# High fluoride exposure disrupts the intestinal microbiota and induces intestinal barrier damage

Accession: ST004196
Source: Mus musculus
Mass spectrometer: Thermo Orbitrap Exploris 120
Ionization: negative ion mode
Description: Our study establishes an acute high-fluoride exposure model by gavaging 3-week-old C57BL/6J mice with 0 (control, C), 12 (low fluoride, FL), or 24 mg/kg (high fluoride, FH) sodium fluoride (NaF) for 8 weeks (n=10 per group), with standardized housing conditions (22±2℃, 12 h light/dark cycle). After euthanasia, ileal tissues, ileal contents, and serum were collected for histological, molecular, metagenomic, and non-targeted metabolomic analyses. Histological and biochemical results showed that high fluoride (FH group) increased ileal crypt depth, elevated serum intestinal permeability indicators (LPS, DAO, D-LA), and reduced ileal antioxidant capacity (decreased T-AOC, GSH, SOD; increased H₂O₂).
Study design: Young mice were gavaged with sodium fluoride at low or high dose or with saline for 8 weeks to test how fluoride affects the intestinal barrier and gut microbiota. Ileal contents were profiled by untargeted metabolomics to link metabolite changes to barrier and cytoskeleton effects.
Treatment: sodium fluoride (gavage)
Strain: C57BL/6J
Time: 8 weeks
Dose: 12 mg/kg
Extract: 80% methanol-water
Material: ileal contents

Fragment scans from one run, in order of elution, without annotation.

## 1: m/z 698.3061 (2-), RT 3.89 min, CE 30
m/z (Th)	I
1353.6112	10
1352.6145	63
1351.6152	100
1333.6058	4
1291.5924	8
221.0662	10
179.0554	5
150.1848	4

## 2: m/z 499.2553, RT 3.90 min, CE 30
m/z (Th)	I
499.4478	1
499.2534	100
499.0585	1
498.2515	26

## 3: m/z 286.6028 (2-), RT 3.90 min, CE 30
m/z (Th)	I
493.2443	27
492.2410	95
286.6035	4
80.9650	100

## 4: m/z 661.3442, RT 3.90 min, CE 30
m/z (Th)	I
661.3428	100
171.0065	1
152.9950	1

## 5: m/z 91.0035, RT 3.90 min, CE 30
m/z (Th)	I
44.9981	100

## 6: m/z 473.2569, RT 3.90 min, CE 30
m/z (Th)	I
473.2569	100
311.0575	4
291.0658	2
270.0475	3
269.0447	39
268.0371	25
80.9650	2

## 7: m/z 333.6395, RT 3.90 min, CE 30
m/z (Th)	I
254.0533	20
253.0498	100

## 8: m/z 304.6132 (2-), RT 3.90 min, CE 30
m/z (Th)	I
513.2766	2
512.2673	5
511.2609	1
304.6134	100
223.1342	2
216.2973	1
157.3627	1
96.9599	6
80.9652	4
79.9570	2

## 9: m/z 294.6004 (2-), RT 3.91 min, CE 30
m/z (Th)	I
493.2443	26
492.2410	95
294.5992	4
96.9598	100

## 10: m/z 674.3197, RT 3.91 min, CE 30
m/z (Th)	I
674.3194	100
498.2874	6
288.0590	1
287.0554	1
269.0457	1
259.0612	1
74.9260	4

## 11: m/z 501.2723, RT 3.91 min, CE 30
m/z (Th)	I
354.1566	19
96.9598	100

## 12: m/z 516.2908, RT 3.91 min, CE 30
m/z (Th)	I
516.2836	100
391.1793	1

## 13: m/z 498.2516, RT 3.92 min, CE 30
m/z (Th)	I
371.1616	11
363.2852	10
353.1531	100
275.8122	9
125.0690	16
96.9599	33
94.0435	9
69.0308	11

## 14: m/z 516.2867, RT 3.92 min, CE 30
m/z (Th)	I
516.2837	100
391.1778	1

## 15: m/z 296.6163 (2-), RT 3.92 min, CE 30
m/z (Th)	I
512.2618	1
496.2712	3
495.2443	6
494.2418	3
493.2453	5
296.6160	100
98.9559	5
96.9599	11
80.9650	3
79.9572	1

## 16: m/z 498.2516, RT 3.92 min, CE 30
m/z (Th)	I
353.1526	100
229.0645	13
227.0355	15
96.9597	27

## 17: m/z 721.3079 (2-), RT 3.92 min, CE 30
m/z (Th)	I
1353.6067	8
1352.6151	64
1351.6124	100
1333.5988	5
836.3649	4
721.3113	10
498.2521	7
333.0077	8
221.0669	7
150.1839	4

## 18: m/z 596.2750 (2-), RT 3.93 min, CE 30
m/z (Th)	I
1148.5614	33
1147.5522	69
1087.5377	42
944.4927	45
943.4893	100
811.4473	38
552.7684	35
552.2675	62
471.7440	33
471.2398	51

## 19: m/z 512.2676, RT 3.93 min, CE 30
m/z (Th)	I
512.2663	100
56.9196	4

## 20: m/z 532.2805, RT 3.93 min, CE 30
m/z (Th)	I
532.2786	100
145.0984	1
124.9710	1
122.9759	1
59.0324	1

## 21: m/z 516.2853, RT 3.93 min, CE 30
m/z (Th)	I
516.4876	1
516.2827	100
516.1223	1
516.0807	1
515.2862	12

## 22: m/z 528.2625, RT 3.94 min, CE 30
m/z (Th)	I
528.4714	1
528.4283	1
528.2612	100
528.0934	1
528.0516	1

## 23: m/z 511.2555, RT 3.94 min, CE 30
m/z (Th)	I
511.2549	100
493.2464	1
492.2409	1
56.9196	4

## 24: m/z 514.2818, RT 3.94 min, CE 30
m/z (Th)	I
514.4818	1
514.4426	1
514.2818	100
514.0790	1

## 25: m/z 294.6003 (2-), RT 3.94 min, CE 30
m/z (Th)	I
495.2431	6
494.2426	28
493.2443	87
492.2411	22
296.6158	8
296.1106	7
98.9559	12
96.9598	100

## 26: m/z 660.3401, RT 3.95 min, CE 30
m/z (Th)	I
660.3403	100
643.1636	1
570.2020	5
569.2032	1
568.1927	1
554.1777	1
514.2830	1
433.2344	1
171.0068	2
152.9952	2

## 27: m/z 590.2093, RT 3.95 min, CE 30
m/z (Th)	I
511.2553	6
510.2516	100

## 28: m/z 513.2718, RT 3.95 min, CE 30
m/z (Th)	I
513.2712	100
386.4248	1
57.0312	4
56.9197	3

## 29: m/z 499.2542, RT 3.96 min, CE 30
m/z (Th)	I
499.2547	100
55.4738	4
55.3623	1

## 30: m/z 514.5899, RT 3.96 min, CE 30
m/z (Th)	I
57.1436	100

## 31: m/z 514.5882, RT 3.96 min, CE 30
m/z (Th)	I
57.1436	100

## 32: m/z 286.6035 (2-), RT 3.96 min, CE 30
m/z (Th)	I
494.2467	4
493.2443	25
492.2413	100
286.6025	4
80.9650	96

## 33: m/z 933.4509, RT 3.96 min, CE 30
m/z (Th)	I
516.2827	6
515.2864	26
514.2831	100

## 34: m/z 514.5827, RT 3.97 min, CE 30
m/z (Th)	I
57.1436	100

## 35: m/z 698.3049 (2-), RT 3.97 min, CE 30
m/z (Th)	I
1352.6147	36
1351.6134	57
1292.5999	52
1291.5957	100
1231.5745	29
1105.5452	32
973.4981	30
633.7922	29
633.2917	50
552.2660	42

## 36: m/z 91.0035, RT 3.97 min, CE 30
m/z (Th)	I
44.9981	100

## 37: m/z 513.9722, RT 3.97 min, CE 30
m/z (Th)	I
514.4434	1
514.2826	100
514.1241	1
514.0811	1

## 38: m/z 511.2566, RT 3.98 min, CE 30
m/z (Th)	I
511.2532	100
56.9194	3

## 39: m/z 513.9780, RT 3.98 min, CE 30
m/z (Th)	I
57.1436	100

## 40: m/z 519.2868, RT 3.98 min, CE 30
m/z (Th)	I
519.2890	100
271.0608	1

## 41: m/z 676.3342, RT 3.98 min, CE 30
m/z (Th)	I
676.6372	1
676.5707	1
676.3343	100
676.0925	1
676.0298	1

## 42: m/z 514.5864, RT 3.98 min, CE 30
m/z (Th)	I
57.1436	100

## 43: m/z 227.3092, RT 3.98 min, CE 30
m/z (Th)	I
188.0318	29
181.0722	42
80.9650	100
79.9574	41

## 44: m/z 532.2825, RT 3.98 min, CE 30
m/z (Th)	I
532.2785	100
124.9708	2
122.9756	2
59.0324	1

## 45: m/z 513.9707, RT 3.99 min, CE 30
m/z (Th)	I
57.1436	100

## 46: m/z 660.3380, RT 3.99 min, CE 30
m/z (Th)	I
660.3395	100
642.1617	1
568.2029	1

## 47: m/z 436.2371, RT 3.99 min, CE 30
m/z (Th)	I
436.2365	100
357.1322	1
336.1474	1
151.0401	1
80.9650	1
79.9574	1

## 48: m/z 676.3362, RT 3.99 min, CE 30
m/z (Th)	I
676.6373	1
676.3323	100
676.0910	1
676.0281	1

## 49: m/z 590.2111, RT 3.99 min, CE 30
m/z (Th)	I
511.2539	6
510.2515	100

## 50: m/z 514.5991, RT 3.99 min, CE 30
m/z (Th)	I
514.4833	1
514.4431	1
514.2823	100
514.1258	1
514.0803	1

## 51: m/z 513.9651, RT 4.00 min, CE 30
m/z (Th)	I
57.1436	100

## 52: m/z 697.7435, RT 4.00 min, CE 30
m/z (Th)	I
514.2845	100
343.0805	93
225.8019	94
114.9837	78
87.9625	87

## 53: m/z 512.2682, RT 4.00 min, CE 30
m/z (Th)	I
512.2652	100
56.9195	4

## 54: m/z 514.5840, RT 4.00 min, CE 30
m/z (Th)	I
514.4833	1
514.4426	1
514.2823	100
514.0803	1

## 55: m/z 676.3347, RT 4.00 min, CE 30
m/z (Th)	I
676.6411	1
676.3351	100
676.0929	1
676.0312	1

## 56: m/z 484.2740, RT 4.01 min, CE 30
m/z (Th)	I
484.2726	100
392.1916	1
171.0062	1
152.9958	1
78.9590	1

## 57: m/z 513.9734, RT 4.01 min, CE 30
m/z (Th)	I
57.1436	100

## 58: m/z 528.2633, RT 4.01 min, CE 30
m/z (Th)	I
528.2615	100
122.9753	1

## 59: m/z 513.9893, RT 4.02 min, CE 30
m/z (Th)	I
514.4835	1
514.4432	1
514.2825	100
514.0813	1

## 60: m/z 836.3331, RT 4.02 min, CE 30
m/z (Th)	I
515.2861	8
514.2822	100
321.0426	69

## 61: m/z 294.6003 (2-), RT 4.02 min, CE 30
m/z (Th)	I
493.2444	27
492.2409	96
96.9598	100

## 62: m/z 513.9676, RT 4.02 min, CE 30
m/z (Th)	I
57.1436	100

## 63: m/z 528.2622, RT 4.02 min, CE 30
m/z (Th)	I
528.2616	100
122.9754	1

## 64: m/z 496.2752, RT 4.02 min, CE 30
m/z (Th)	I
496.2732	100
486.9869	1
375.1868	1
293.2124	1
152.9955	1
74.9584	1
63.0208	1

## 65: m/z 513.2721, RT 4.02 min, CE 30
m/z (Th)	I
513.2709	100
235.2149	1
57.0312	4
56.9197	4

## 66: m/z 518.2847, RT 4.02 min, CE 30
m/z (Th)	I
518.4927	1
518.2864	100
518.0809	1
517.2862	33

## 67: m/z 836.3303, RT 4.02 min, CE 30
m/z (Th)	I
515.2860	5
514.2822	100
321.0427	61

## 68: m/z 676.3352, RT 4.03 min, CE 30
m/z (Th)	I
634.3270	72
515.2874	100
487.7801	39
313.3799	41
157.0017	36
124.0076	44

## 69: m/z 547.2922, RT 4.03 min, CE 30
m/z (Th)	I
547.5143	1
547.4650	1
547.2920	100
547.0682	1

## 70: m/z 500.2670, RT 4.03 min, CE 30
m/z (Th)	I
500.4602	1
500.4211	1
500.2667	100
500.0732	1

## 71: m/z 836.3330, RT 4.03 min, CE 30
m/z (Th)	I
516.2841	7
515.2859	96
514.2827	100
322.0461	32
321.0428	83

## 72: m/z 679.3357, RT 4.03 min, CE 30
m/z (Th)	I
679.3392	100
75.4838	4
75.3726	3

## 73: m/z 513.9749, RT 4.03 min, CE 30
m/z (Th)	I
57.1436	100

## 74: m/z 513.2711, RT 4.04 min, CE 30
m/z (Th)	I
513.2706	100
57.0312	4
56.9197	3

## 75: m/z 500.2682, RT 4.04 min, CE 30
m/z (Th)	I
500.4586	1
500.4215	1
500.2668	100
500.0727	1

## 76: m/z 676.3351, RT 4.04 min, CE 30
m/z (Th)	I
634.3303	45
515.2849	100
321.0439	58
238.1864	35
115.9886	34

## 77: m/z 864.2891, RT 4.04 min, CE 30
m/z (Th)	I
515.2857	7
514.2825	75
351.0542	6
350.0042	4
349.0008	100
269.0448	17

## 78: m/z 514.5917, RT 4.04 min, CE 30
m/z (Th)	I
57.1436	100

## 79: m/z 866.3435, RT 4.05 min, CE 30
m/z (Th)	I
516.2852	6
515.2865	11
514.2825	100
351.0540	98
350.0045	5
349.0015	9
271.0604	4

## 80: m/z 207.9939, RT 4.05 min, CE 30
m/z (Th)	I
207.9936	25
200.9855	13
199.0064	12
168.0152	80
137.0238	5
121.0293	13
96.9600	7
80.9649	6
79.9572	100

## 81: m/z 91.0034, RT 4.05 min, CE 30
m/z (Th)	I
44.9981	100

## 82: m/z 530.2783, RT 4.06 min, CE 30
m/z (Th)	I
530.2766	100
58.9208	4

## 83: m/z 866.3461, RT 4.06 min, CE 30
m/z (Th)	I
516.2844	8
515.2861	12
514.2823	100
352.0580	4
351.0542	92
351.0089	9
350.0043	6
349.0011	13
271.0595	6
269.0449	8

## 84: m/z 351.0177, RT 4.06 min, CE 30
m/z (Th)	I
336.0298	79
271.0971	100
271.0591	56
269.0449	30
256.0735	8
199.0065	15
151.0398	10
79.9572	13

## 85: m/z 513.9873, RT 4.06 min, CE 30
m/z (Th)	I
514.4810	1
514.2823	100
514.0809	1
513.2711	3

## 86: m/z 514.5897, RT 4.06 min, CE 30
m/z (Th)	I
57.1436	100

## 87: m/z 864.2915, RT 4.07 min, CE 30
m/z (Th)	I
515.2861	5
514.2825	70
512.2672	11
351.0539	9
349.0009	100
269.0447	68

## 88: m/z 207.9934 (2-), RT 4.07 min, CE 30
m/z (Th)	I
337.0338	8
336.0300	46
256.0735	11
207.9936	52
200.9858	14
199.0063	11
168.5170	14
168.0152	87
121.0291	10
79.9572	100

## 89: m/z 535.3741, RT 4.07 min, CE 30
m/z (Th)	I
535.3730	100
145.0978	7

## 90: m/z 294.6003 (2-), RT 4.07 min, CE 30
m/z (Th)	I
495.2494	7
494.2478	38
493.2443	79
492.2413	18
296.6140	26
296.1100	84
98.9558	11
96.9599	100

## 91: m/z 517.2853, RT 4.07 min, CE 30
m/z (Th)	I
517.4895	1
517.2853	100
517.1228	1
517.0814	1
516.2853	18

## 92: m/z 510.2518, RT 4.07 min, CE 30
m/z (Th)	I
510.2510	100
56.6957	4

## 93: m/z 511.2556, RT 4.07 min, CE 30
m/z (Th)	I
511.2552	100
128.0717	2
56.9195	45

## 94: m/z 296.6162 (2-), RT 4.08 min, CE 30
m/z (Th)	I
497.2700	1
496.2649	4
495.2564	8
494.2506	3
493.2441	2
296.6132	100
98.9641	1
98.9558	3
96.9599	11
80.9649	1

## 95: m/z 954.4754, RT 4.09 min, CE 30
m/z (Th)	I
515.2859	5
514.2817	100
513.2708	10
512.2676	9

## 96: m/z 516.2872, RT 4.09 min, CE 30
m/z (Th)	I
514.0599	66
474.2923	100
295.7678	70
285.3304	60
204.1884	69

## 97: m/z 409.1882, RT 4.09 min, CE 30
m/z (Th)	I
409.1894	34
391.1767	6
329.0649	5
327.2166	38
309.2061	29
227.1283	100
197.1180	7
171.1022	46
152.9952	8
80.9650	67

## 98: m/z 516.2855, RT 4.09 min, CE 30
m/z (Th)	I
516.4872	1
516.2841	100
516.0796	1
515.2860	16

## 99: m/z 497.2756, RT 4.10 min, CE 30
m/z (Th)	I
497.2744	100
120.0121	1

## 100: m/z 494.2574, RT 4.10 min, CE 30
m/z (Th)	I
494.2531	100
464.3008	2
54.9183	4

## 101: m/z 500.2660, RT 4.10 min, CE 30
m/z (Th)	I
55.5889	100

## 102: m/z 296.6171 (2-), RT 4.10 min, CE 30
m/z (Th)	I
497.2656	9
496.2615	27
495.2582	81
494.2538	25
493.2415	10
98.9558	18
96.9599	100

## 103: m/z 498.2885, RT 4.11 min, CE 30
m/z (Th)	I
498.4785	1
498.4401	1
498.2860	100
498.1327	1
498.0941	1

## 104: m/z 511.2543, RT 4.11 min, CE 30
m/z (Th)	I
511.2554	100
128.0716	4
56.9195	78

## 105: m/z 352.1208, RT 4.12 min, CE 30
m/z (Th)	I
352.1202	100
337.0332	45
272.1006	96
272.0613	33
271.0970	15
271.0564	6
270.0483	52
257.0769	7
80.9651	12
79.9572	15

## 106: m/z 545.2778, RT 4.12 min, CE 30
m/z (Th)	I
545.2769	100
217.0645	2
183.0778	1
114.0559	1
96.9600	2

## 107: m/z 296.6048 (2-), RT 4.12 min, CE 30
m/z (Th)	I
497.2713	7
496.2653	37
495.2578	77
494.2538	26
493.2422	8
98.9558	20
96.9599	100

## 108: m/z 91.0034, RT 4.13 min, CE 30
m/z (Th)	I
44.9981	100

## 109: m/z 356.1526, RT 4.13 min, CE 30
m/z (Th)	I
356.1526	100
80.9652	1

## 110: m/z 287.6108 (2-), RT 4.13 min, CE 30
m/z (Th)	I
495.2574	1
494.2522	4
493.2440	4
492.2410	1
479.2644	6
478.2619	19
287.6108	100
96.9599	19
80.9650	8
79.9571	2

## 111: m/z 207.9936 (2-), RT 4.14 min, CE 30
m/z (Th)	I
337.0327	8
336.0298	49
256.0734	9
207.9935	58
200.9858	14
199.0070	6
168.5168	16
168.0152	88
121.0292	10
79.9572	100

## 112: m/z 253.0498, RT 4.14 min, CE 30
m/z (Th)	I
253.1188	1
253.1051	1
253.0496	100
252.9944	1
252.9802	1

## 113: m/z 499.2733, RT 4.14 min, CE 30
m/z (Th)	I
499.4810	1
499.2898	100
499.0962	1
498.2879	16

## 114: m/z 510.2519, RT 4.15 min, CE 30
m/z (Th)	I
510.2506	100
297.1183	1

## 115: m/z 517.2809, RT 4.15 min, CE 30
m/z (Th)	I
517.4894	1
517.2847	100
517.0796	1
516.2848	16

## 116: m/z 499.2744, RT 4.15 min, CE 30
m/z (Th)	I
80.9651	100

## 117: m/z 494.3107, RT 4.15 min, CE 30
m/z (Th)	I
494.3158	100
465.3021	2
464.3005	34
446.2899	3
432.3108	6
420.3099	2
104.0350	6
74.0246	2
54.9246	7
54.9186	8

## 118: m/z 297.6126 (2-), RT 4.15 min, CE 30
m/z (Th)	I
498.2744	3
497.2753	7
496.2727	2
297.6159	100
98.9556	1
96.9599	8
